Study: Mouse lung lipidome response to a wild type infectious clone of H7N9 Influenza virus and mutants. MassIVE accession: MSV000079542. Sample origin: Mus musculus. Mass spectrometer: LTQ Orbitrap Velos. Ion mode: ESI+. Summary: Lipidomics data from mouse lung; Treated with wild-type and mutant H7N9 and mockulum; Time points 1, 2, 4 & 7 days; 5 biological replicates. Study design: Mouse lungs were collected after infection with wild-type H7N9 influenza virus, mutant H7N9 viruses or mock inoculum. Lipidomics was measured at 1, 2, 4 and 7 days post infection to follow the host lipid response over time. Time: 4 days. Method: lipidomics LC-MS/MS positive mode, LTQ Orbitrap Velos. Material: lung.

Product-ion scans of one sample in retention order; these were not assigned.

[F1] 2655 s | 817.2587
799.6741 2
633.6614 9
602.5715 3
601.5463 100
600.7330 5
198.8834 5

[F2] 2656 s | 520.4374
511.7054 8
504.2118 16
503.4009 65
502.5109 100
501.5563 15
485.3915 10
475.4129 78
474.3313 10
461.4605 8
457.2167 29
447.4398 24
439.3085 8
433.3634 10
419.4205 11

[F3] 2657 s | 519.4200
503.2063 31
502.3878 24
501.4921 100
500.5578 21
483.4222 9
474.4345 39
473.5006 11
461.3990 10
459.5269 6
458.8862 8
457.4504 8
456.3293 7
415.2360 6
280.9998 9

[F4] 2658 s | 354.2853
337.2606 35
309.2450 3
266.9360 6
175.0587 78
103.0403 100

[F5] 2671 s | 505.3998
488.7624 29
487.4919 37
460.3093 100
459.4564 20
441.2901 10
418.4835 11
417.1930 15
416.1060 7
401.1412 6
391.2793 7
283.0627 16
281.0135 12
227.2533 6
225.1859 9

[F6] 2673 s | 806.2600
788.6814 100
787.6249 36
743.2140 76
724.6904 35
665.6786 53
621.6555 77
505.1069 57
504.1768 21
503.2021 22
446.2483 28
431.1670 36
373.1862 23
281.0198 25
184.0227 60

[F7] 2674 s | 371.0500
355.0822 34
353.1278 21
329.0074 100
325.2035 4
311.1277 10
295.0543 12
286.9334 3
268.9864 3
259.1488 38
241.0570 12
237.2146 2
195.0002 19
146.9716 10
128.9901 10

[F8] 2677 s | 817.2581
535.2404 3
327.2317 2
285.2566 2
266.2849 6
235.0494 3
216.9839 4
198.9742 50
195.0036 6
193.0381 4
185.0772 10
184.0733 100
124.9994 3

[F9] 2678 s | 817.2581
800.5872 10
799.6671 45
798.7108 30
757.5061 10
676.6011 12
645.6445 24
632.6865 100
631.7198 37
630.6487 11
600.5804 28
599.5651 18
266.3041 10
198.9050 20
184.0228 36

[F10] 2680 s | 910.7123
893.2928 15
892.6377 39
874.4971 24
866.6647 16
851.6915 19
850.6799 25
826.5182 13
725.6689 32
651.5190 19
650.6305 100
649.5845 35
628.5981 28
551.6140 14
282.9581 50

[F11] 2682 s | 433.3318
416.2924 7
415.2607 23
322.9584 36
322.0901 6
320.9621 58
318.9593 7
307.2238 21
293.1916 28
289.1729 87
275.0879 100
148.9962 23
141.1192 70
127.0801 54
99.0935 14

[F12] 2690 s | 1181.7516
1163.4612 67
1049.8988 19
999.7092 30
986.7222 18
925.9540 24
874.8042 100
768.2097 24
755.9016 19
725.9159 18
723.6970 39
720.3792 26
664.5310 19
549.6210 25
517.6978 36

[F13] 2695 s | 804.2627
786.6206 51
741.2714 43
663.5408 25
619.6888 37
519.1268 25
503.0646 76
445.1484 41
444.3729 22
429.0603 50
418.3777 15
371.0700 48
355.0586 46
281.0892 28
184.0171 100

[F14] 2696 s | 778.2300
761.4690 4
760.6251 57
759.7532 6
743.0812 21
718.6167 4
583.6288 4
538.3780 3
505.1314 6
492.4569 5
418.3217 100
390.3810 4
361.2971 37
184.8922 3
184.0305 47

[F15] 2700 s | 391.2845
374.2692 3
373.2974 9
279.8057 4
279.1206 100
260.9891 25
166.9577 22
148.9467 96
113.0580 37

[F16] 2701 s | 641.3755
624.4858 13
623.5939 30
622.9765 27
596.5830 10
578.6814 7
577.4039 9
517.4753 41
500.5513 10
495.4879 6
483.4550 7
456.3974 8
354.3473 8
341.3271 7
194.9775 100

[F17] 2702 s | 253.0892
236.1283 6
235.1768 100
217.1730 27
211.0514 61
207.2159 11
197.2179 23
195.1028 74
193.1266 25
181.1297 3
177.2256 4
175.1475 6
169.1497 8
153.0728 3
137.1544 6

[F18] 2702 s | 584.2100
313.0955 5
312.0978 2
311.0981 5
239.0759 56
238.0799 34
237.0793 100

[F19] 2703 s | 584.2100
535.1325 100
534.5248 9
373.0846 6
372.0797 2
313.0665 3
239.0424 12
237.9966 7
236.9931 17

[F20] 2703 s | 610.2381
418.9952 7
415.0368 9
400.9856 12
355.0701 100
299.0619 22
285.0099 38
281.0514 17
239.0949 17
221.0844 30
185.0770 19
184.0733 85
149.0449 22
105.1104 9
104.1071 38

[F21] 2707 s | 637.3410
581.2980 9
432.2097 6
431.1761 100
417.1549 4
385.2425 4
375.1181 42
367.2221 13
353.2205 7
337.1716 4
319.0685 2
311.1602 5
281.1017 3

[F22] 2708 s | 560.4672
543.4445 23
542.4605 54
525.2586 8
515.4352 48
502.4579 7
500.4511 12
497.4731 15
486.3420 7
479.3522 7
461.3441 100
423.3777 6
403.2490 9
221.1854 11
123.0820 6

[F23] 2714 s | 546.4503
529.3887 35
528.3571 23
511.2474 5
504.3935 3
501.1125 8
487.3299 2
483.2957 9
472.4051 2
465.3188 5
459.3179 4
448.0291 8
447.2701 100
441.3396 6
361.2948 7

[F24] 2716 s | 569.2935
513.2322 12
457.1701 100
401.1073 20

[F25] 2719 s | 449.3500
431.3124 24
309.1857 22
308.1451 19
291.1215 100
290.1400 91
289.1598 44
151.0677 7
149.9386 9
148.9088 11
143.0917 13
142.1022 49
141.0974 62
100.0797 11
99.1096 14

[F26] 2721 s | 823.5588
646.4552 10
624.5147 3
385.2758 8
341.3055 10
311.2383 6
305.9806 100
293.2243 3
223.0178 3
222.0138 28
206.0551 4
185.0778 7
184.0732 75
120.9662 7
104.1070 13

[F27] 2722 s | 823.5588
806.5225 21
805.5626 100
787.5764 27
778.5850 9
722.5638 9
705.5782 10
651.5665 12
638.5276 49
628.6615 23
385.2728 35
341.2669 11
305.8568 49
221.9535 13
183.9463 13

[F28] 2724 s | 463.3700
446.1923 100
445.3865 70
351.1927 78
333.0118 31
323.2677 28
309.2128 28
308.2056 39
305.2617 56
304.1904 46
291.1776 47
290.2237 52
155.0770 33
142.0878 37
141.1185 51

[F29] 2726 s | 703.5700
686.6389 4
685.6539 19
186.0241 12
185.0387 31
184.0330 100

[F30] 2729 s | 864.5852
846.5911 32
832.5641 40
806.6554 18
805.6018 12
804.6426 14
801.2158 41
763.5308 19
724.6261 33
679.6063 100
607.6598 28
606.8635 12
429.1313 12
258.0514 23
184.0595 11

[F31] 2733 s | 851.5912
833.5933 2
806.5997 33
792.6212 2
788.6538 3
608.3326 3
607.5688 100
566.3152 31
496.4005 5
385.2985 16
324.3006 26

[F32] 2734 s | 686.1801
361.0263 17
360.0301 9
359.0287 31
357.0687 9
355.0697 100
343.0161 13
341.0180 16
299.0620 24
285.0096 41
281.0511 17
225.0425 16
223.0639 23
221.0843 9
149.0451 15

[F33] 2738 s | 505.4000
497.2056 23
489.1937 18
488.4551 17
487.5097 43
460.3921 100
459.7029 16
447.5215 27
445.3668 8
417.1427 26
375.2739 10
284.1562 10
283.0826 15
281.0550 25
267.2194 9

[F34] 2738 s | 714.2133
578.6691 55
577.5920 100
449.3795 29
401.3400 21
394.3582 21
393.3123 63
376.2945 21
375.2438 56
371.0993 55
355.1031 41
303.3107 22
265.2264 42
211.0128 39
155.0172 35

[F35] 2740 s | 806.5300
788.6021 73
743.2762 12
719.4989 10
705.5533 25
701.6010 9
687.4954 11
665.6245 11
625.5867 12
621.6056 26
607.5303 100
589.5717 45
533.5718 19
194.9822 12
183.9953 30

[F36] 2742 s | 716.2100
699.5081 11
698.6067 28
697.7853 14
579.6191 34
393.7726 7
377.3761 8
373.1285 34
372.1198 19
371.1473 25
357.1199 23
356.0559 12
355.0644 17
211.0190 7
184.0128 100

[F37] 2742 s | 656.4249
611.3650 12
555.3026 59
499.2400 100
443.1772 5
118.0501 4

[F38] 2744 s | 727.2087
668.4329 9
667.4309 9
607.5612 5
544.4413 30
543.4388 37
522.4594 18
521.4576 30
439.2238 3
237.2198 2
184.0735 17
147.9850 2
146.9820 100

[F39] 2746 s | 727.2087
709.5944 3
682.4584 4
669.5457 2
668.4680 68
667.5101 100
629.5442 13
544.5475 9
543.4642 18
184.0902 5

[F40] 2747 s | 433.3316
415.4057 12
388.0575 6
322.8603 34
320.8848 41
318.9119 5
307.1176 23
293.1027 25
289.0632 95
275.0644 100
148.9327 16
141.0436 58
127.0476 56
99.0504 16
85.1207 31

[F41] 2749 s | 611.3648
556.3055 18
555.3030 2
500.2436 100
499.2400 25
444.1808 12
443.1776 5
357.0683 3
355.0704 2

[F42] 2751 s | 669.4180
651.5277 54
650.6276 22
624.5383 50
613.2450 71
611.4677 26
606.5140 33
605.5795 37
571.4692 43
564.2682 85
563.4113 34
544.5008 37
504.0986 100
432.1299 51
431.1626 28

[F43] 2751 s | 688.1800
431.0932 8
361.0251 13
357.0678 100
356.0708 44
355.0696 72
301.0599 15
300.0643 12
299.0622 28
287.0067 11
285.0101 33
281.0502 12
225.0431 16
223.0632 34
184.0731 10

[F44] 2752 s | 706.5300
186.0779 10
185.0771 23
184.0735 100
125.0000 3

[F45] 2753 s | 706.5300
688.6016 3
661.5120 2
185.9672 14
184.9654 28
183.9888 100

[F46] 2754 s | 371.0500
371.0555 6
353.0446 4
329.0082 11
310.9976 10
268.9505 8
195.0363 100
192.8978 2
159.0152 3
118.9840 2
116.9684 16

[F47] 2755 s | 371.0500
355.1027 51
354.1345 3
353.0238 27
329.0035 100
326.3321 3
325.3661 4
311.0708 11
295.0103 8
286.9821 3
259.1681 32
241.1284 11
195.0004 26
146.9766 10
129.0050 8

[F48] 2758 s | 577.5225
560.4374 9
559.5092 19
517.4654 7
437.2042 9
423.3046 11
321.2764 21
265.2022 100
247.1975 20
239.1709 64
151.0681 7
149.1131 6
137.0644 8
135.0269 11
121.0847 7

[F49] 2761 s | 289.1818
272.1452 32
271.2246 100
253.2889 6
233.2324 13
232.0288 7
231.1465 10
229.1253 11
227.0836 18
225.0631 7
217.1856 8
187.0143 8
165.1848 10
157.1369 7
107.0735 11

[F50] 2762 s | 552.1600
535.2130 15
534.5018 13
533.4353 4
507.5370 10
503.1246 21
494.4461 2
492.4539 2
489.4485 3
240.2544 2
239.1714 13
237.7773 3
237.0420 100
221.1792 3
137.0371 3

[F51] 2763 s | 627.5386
627.5378 88
610.4402 10
609.3940 28
564.5300 10
371.3392 35
345.2438 10
343.2567 11
341.2728 100
339.2968 12
315.2258 12
313.2286 22
297.3329 20
239.2541 14
203.0878 15

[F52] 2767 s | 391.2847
373.2572 12
279.0754 100
260.9566 21
166.9552 17
148.9416 97
113.0796 37

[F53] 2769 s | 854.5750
767.4584 10
753.4846 4
669.4839 3
655.5077 9
487.2254 7
222.0137 100
207.9971 5
184.0733 64
124.9992 3
124.0365 6
120.9664 22
102.0558 3
95.0856 4
91.0545 2

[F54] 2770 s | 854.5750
837.6846 9
836.7529 33
822.5697 8
795.5289 10
791.7043 9
767.6177 25
753.5901 100
669.5483 51
655.5451 23
633.7208 18
610.6191 13
588.3223 16
221.9455 57
184.0517 12

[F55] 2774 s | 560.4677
544.4396 7
543.4954 25
542.4034 94
532.6028 6
526.3517 6
515.3428 12
502.4699 9
500.3300 10
497.4126 15
479.3596 16
461.4511 100
460.4665 8
420.1779 6
325.3146 7

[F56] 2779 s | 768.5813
551.5034 100
313.2742 16
239.2372 9
198.9744 13
184.0734 4
123.1171 3
109.1014 4
97.1015 2
95.0858 5

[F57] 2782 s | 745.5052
727.6023 3
591.5648 7
573.5477 46
551.5552 74
507.3058 2
489.3152 4
415.2675 3
194.9801 100
177.0007 2

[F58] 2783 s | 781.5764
764.5610 6
763.5059 62
736.5879 5
721.6327 7
707.5988 5
640.4867 8
551.6215 20
543.3225 10
525.3501 6
361.3195 12
341.3324 5
231.0703 11
184.9962 15
184.0267 100

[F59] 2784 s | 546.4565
529.4212 59
528.3647 48
516.2424 7
502.1998 6
501.3095 11
487.2743 6
486.4708 4
483.4352 19
473.4060 6
472.4071 4
465.3630 7
447.3018 100
441.2479 6
184.1052 6

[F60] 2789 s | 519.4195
503.2321 15
502.4462 19
501.4270 100
500.5157 35
475.4070 7
474.3629 62
473.6988 16
461.2561 9
460.3610 8
456.4570 8
415.2154 15
392.2964 9
262.3203 14
163.0750 7

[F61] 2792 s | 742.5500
725.6018 30
724.5338 28
707.7906 6
697.4872 100
696.5912 14
684.5168 8
683.4656 57
679.7499 8
679.1062 7
649.4255 26
601.6187 73
482.4616 6
469.4297 7
184.0087 96

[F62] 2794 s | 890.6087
872.7024 53
872.0364 24
854.6276 18
832.8501 27
832.0582 14
830.4851 18
814.6223 16
789.6810 42
745.5972 18
705.5753 63
651.7389 17
633.4922 100
599.4872 14
258.1257 37

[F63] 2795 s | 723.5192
714.5270 3
664.4699 6
551.5017 3
540.4748 24
385.7986 3
372.3502 3
338.7767 3
198.7686 2
186.0784 9
185.0771 24
184.0733 100
182.1205 3
159.8694 3
125.0007 4

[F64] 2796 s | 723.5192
706.6799 10
705.6326 25
678.5419 8
665.4828 7
664.4607 100
660.6357 19
625.6637 6
540.5897 8
415.2045 5
365.3038 8
364.3010 15
186.0733 6
185.0433 11
183.9788 51

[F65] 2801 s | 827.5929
809.6147 5
782.5072 29
768.5206 5
767.5242 6
764.5956 2
583.5486 100
542.3032 31
496.3108 8
441.2426 3
361.2867 15
324.2850 27
269.2165 3

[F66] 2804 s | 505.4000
497.2172 16
488.4556 30
487.4151 100
470.3858 12
469.5370 10
460.4284 79
459.4403 24
447.2364 16
442.3822 13
417.1774 18
361.3099 11
283.0984 18
281.2008 22
175.1742 9

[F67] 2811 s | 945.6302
927.7861 8
826.6687 8
799.7834 18
787.7001 7
783.6317 9
725.5846 10
624.4237 100
579.4174 9
564.5134 9
524.4027 7
362.2294 27
279.1337 31
261.1871 14
219.1323 28

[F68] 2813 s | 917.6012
899.5549 42
799.5509 100
743.5947 12
686.4427 21
629.5474 15
564.3312 35
551.5554 22
524.4308 11
471.3339 20
470.3909 21
469.4995 12
362.1387 12
219.2124 16
194.9576 86

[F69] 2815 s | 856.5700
838.7576 4
769.5518 3
671.5155 37
185.9584 8
184.9446 25
183.9540 100

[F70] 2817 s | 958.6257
946.8318 7
940.8890 24
930.6107 10
927.6290 8
922.8578 9
898.9607 14
895.8800 10
876.5109 13
870.8276 6
814.7542 9
653.6230 100
652.5724 21
651.6222 10
396.2610 6

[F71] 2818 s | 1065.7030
1047.7826 100
1047.1659 30
1003.8656 31
973.3602 20
935.7555 19
903.6608 18
854.9342 25
845.7281 19
765.4803 23
683.7053 20
679.4642 19
671.7988 21
425.3128 22
245.1888 19

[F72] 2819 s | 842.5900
825.5251 5
824.6526 20
823.8612 7
810.5432 5
784.5311 9
783.5283 15
782.6746 6
741.5380 5
657.6075 100
656.5596 11
655.7200 11
625.5753 6
257.9785 8
184.0112 7

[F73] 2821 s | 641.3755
624.4623 16
623.4744 47
622.5897 7
596.5344 20
583.5243 11
581.4797 8
578.5647 11
577.4572 5
565.3605 9
517.4631 6
372.0707 13
355.0788 5
341.3318 8
194.9504 100

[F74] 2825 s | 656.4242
611.3651 15
555.3029 64
499.2401 100
443.1775 5

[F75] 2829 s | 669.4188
652.4660 16
651.5081 52
624.4591 61
623.5005 21
611.4428 100
606.6576 44
571.4645 17
564.2897 19
563.5524 22
545.5817 18
504.2260 20
474.1783 22
432.0885 47
431.1094 33

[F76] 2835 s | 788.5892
771.4861 4
770.6255 20
733.5450 3
732.5262 4
730.5813 30
729.5642 4
728.6671 3
690.5958 3
647.5427 9
634.6221 4
617.5874 8
616.5795 22
603.5610 100
183.9705 23

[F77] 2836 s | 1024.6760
1007.7582 11
1006.8221 100
977.9095 3
966.9758 3
863.0601 14
844.6968 5
750.4011 3
729.6998 3
700.4583 6
696.3711 3
624.8276 3
538.6213 4
520.6741 25
303.3023 3

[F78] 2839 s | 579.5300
505.5480 21
504.5968 10
323.2538 14
322.3094 19
321.2856 16
267.2485 35
266.2518 100
265.2346 74
248.2413 18
247.2364 17
241.1970 13
240.2038 39
239.1845 39
135.0640 10

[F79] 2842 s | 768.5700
551.5033 100
313.2739 10
239.2372 3
184.0732 17

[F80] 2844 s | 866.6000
848.5729 47
834.7042 11
821.6986 12
808.6306 22
803.3810 18
785.7512 13
765.5945 41
681.7185 49
622.6542 15
609.5601 100
577.5581 9
387.1619 11
350.3837 15
258.0291 49

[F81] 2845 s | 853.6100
808.5170 30
610.3247 3
609.6115 100
609.0068 4
591.8472 2
568.3931 9
542.3999 17
522.2797 3
496.3066 5
387.2982 7
361.4401 7
350.3899 12
324.3234 13

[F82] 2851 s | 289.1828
272.2296 24
271.2591 100
261.2068 12
253.2422 12
244.0109 10
243.0890 8
231.1752 11
228.2090 8
227.1683 11
225.1864 8
219.1611 8
206.9198 8
107.0703 32
106.0898 39

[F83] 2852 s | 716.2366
681.1975 50
667.0907 83
665.4779 2
651.2494 8
519.1641 7
445.1101 52
429.0960 100
371.1134 30
355.0741 25
341.0052 3
297.0686 8
281.0642 9
223.0490 4
184.0184 12

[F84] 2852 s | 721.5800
186.0778 11
185.0771 24
184.0735 100
125.0000 6

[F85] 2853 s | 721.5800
703.6163 31
185.9648 12
184.9851 31
183.9841 100

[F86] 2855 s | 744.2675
681.2076 30
667.1282 33
651.1038 6
519.1772 6
445.1422 39
429.1337 100
371.1047 22
355.0906 26
341.0501 5
297.0895 6
281.0760 7
223.0274 2

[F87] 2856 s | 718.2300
683.2968 27
669.2485 100
653.3502 36
447.0933 30
446.1591 14
445.2066 15
431.2496 53
429.9261 16
429.1469 5
357.2422 35
356.1745 13
281.0392 13

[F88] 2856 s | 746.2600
683.2902 63
669.0803 74
575.6028 38
447.1574 41
446.1177 16
445.1759 20
431.1711 100
430.1049 31
429.1133 54
373.0860 18
371.2661 16
357.1143 25
355.1609 18
184.0755 12

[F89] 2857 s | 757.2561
749.8514 5
714.4753 4
579.5162 7
578.4996 6
520.9059 4
477.0567 5
439.9210 5
375.7928 5
364.1230 4
333.7152 4
186.0770 15
185.0781 16
184.0733 100
183.9447 5

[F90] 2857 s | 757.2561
739.7006 23
738.7555 9
698.5066 26
697.5587 16
681.2208 5
643.6676 7
616.7523 7
585.5408 7
584.6321 8
574.5537 5
457.3853 8
186.0984 6
185.1359 11
184.0652 100

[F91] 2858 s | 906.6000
889.5795 24
888.4490 75
848.4888 33
843.8732 21
825.8835 14
651.5295 11
649.7373 19
646.6724 18
601.6937 20
503.1807 13
430.1332 26
429.0661 100
354.9988 39
281.0898 12
